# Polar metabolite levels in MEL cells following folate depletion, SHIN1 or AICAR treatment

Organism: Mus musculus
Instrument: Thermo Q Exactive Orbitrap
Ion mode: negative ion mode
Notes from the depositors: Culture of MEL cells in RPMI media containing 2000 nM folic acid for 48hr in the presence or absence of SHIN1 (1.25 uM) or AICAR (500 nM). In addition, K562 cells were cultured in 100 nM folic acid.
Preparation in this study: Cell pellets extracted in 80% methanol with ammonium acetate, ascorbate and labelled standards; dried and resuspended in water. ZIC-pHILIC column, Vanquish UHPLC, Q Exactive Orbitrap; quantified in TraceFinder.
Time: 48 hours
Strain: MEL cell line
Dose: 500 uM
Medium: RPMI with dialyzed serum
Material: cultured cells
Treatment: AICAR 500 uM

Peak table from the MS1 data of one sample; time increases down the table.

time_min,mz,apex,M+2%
3.61,169.062,9.4e4,-
3.61,458.078,8.8e4,-
3.61,110.072,8.4e4,-
3.64,189.004,9.8e4,-
3.71,425.057,1.1e6,-
3.71,168.066,3.6e5,-
3.71,197.020,3.2e5,-
3.71,459.062,1.2e5,-
3.80,126.019,8.3e5,-
3.80,125.035,7.4e5,-
3.80,74.025,5.6e5,-
3.80,266.015,4.4e5,-
3.80,228.051,3.0e5,-
3.80,204.051,2.9e5,-
3.80,392.083,2.8e5,-
3.80,73.029,2.4e5,-
3.80,184.025,2.2e5,-
3.80,229.035,2.0e5,-
3.80,284.041,1.7e5,-
3.80,151.999,1.6e5,-
3.80,100.988,1.5e5,-
3.80,239.078,1.5e5,-
3.80,241.046,1.1e5,-
3.80,209.057,1.0e5,-
3.80,289.067,9.4e4,-
3.80,457.062,8.4e4,-
3.83,289.020,4.3e5,-
3.83,305.051,4.0e5,-
3.83,365.053,3.3e5,-
3.83,313.067,2.2e5,-
3.83,211.036,2.1e5,-
3.83,166.051,1.6e5,-
3.83,284.077,1.4e5,-
3.83,87.020,1.3e5,-
3.83,281.078,1.3e5,-
3.83,389.036,1.2e5,-
3.83,154.051,1.1e5,-
3.83,394.079,1.1e5,-
3.83,249.025,1.1e5,-
3.83,349.041,1.0e5,-
3.83,216.070,9.3e4,-
3.83,320.062,9.2e4,-
3.83,344.062,9.1e4,-
3.83,246.062,8.8e4,-
3.85,251.104,8.9e4,-
3.87,224.067,1.0e6,-
3.87,144.056,3.5e5,-
3.87,232.924,2.3e5,-
3.87,162.031,2.3e5,-
3.87,149.083,2.0e5,-
3.87,212.094,1.6e5,-
3.90,215.067,9.7e5,-
3.90,133.052,6.8e5,-
3.90,137.035,4.9e5,-
3.90,189.078,4.6e5,-
3.90,193.061,4.1e5,-
3.90,198.078,3.8e5,-
3.90,146.072,2.7e5,-
3.90,164.083,1.5e5,-
3.90,185.046,1.0e5,-
3.92,82.041,1.1e6,-
3.92,91.030,1.1e6,-
3.92,92.025,8.3e5,-
3.92,95.025,7.3e5,-
3.92,150.067,6.8e5,-
3.92,108.020,6.5e5,-
3.92,172.958,6.1e5,-
3.92,162.067,5.4e5,-
3.92,177.078,5.1e5,-
3.92,97.040,5.0e5,-
3.92,138.067,4.1e5,-
3.92,179.057,4.0e5,-
3.92,173.083,3.8e5,-
3.92,108.056,3.5e5,-
3.92,172.063,3.4e5,-
3.92,225.089,3.2e5,-
3.92,134.072,3.1e5,-
3.92,139.051,2.7e5,-
3.92,126.067,2.4e5,-
3.92,127.051,2.3e5,-
3.92,164.046,2.3e5,-
3.92,123.067,1.9e5,-
3.92,151.062,1.8e5,-
3.92,191.093,1.7e5,-
3.92,137.047,1.7e5,-
3.92,93.009,1.7e5,-
3.92,94.041,1.4e5,-
3.92,84.020,1.4e5,-
3.92,112.051,1.2e5,-
3.92,96.056,1.2e5,-
3.92,98.036,1.2e5,-
3.92,158.072,1.1e5,-
3.92,152.083,1.0e5,-
3.92,139.062,1.0e5,-
3.92,122.072,9.8e4,-
3.92,122.055,9.0e4,-
3.92,179.094,8.8e4,-
3.92,234.099,8.6e4,-
3.97,145.033,1.2e5,-
3.99,186.012,3.3e5,-
